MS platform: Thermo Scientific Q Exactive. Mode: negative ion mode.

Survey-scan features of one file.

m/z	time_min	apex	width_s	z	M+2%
140.964	14.48	1.4e7	26	1	-
755.997	14.48	1.2e6	40	-	-
632.951	14.50	2.4e6	20	-	-
305.197	14.50	2.1e6	43	-	-
813.014	14.50	1.7e6	42	1	-
387.274	14.50	1.4e6	42	1	-
644.974	14.50	1.3e6	21	-	-
960.965	14.50	1.2e6	19	-	-
692.972	14.52	3.5e6	21	1	-
603.972	14.52	1.1e6	18	2	-
304.849	14.54	1.9e6	17	-	-
141.017	14.61	1.0e9	70	1	1
428.067	14.61	6.2e6	11	1	-
168.043	14.61	3.5e6	9	-	-
592.073	14.61	3.5e6	11	1	-
324.083	14.61	2.9e6	11	1	-
674.077	14.61	2.4e6	11	1	-
305.188	14.61	1.9e6	9	-	-
838.083	14.61	1.3e6	9	1	-
387.263	14.61	1.3e6	9	-	-
242.080	14.64	5.5e6	11	1	-
510.070	14.64	4.2e6	11	1	-
406.085	14.64	3.7e6	11	1	-
346.065	14.64	2.0e6	8	-	-
756.079	14.64	1.7e6	11	1	-
116.071	14.64	1.0e6	8	-	-
223.127	14.72	2.2e6	51	-	-
141.071	14.75	1.3e7	22	-	-
645.015	14.81	2.5e6	28	-	-
697.997	14.81	1.4e6	33	-	-
738.999	14.91	6.7e6	47	1	-
821.001	14.91	5.5e6	47	-	-
903.004	14.91	4.4e6	45	1	-
985.007	14.91	2.8e6	40	-	-
604.013	14.91	1.2e6	26	-	-
469.354	14.95	1.0e6	18	-	-
304.853	15.00	2.8e6	42	-	-
386.784	15.00	2.2e6	37	1	-
468.706	15.00	1.2e6	37	-	-
223.020	15.02	2.2e8	65	1	-
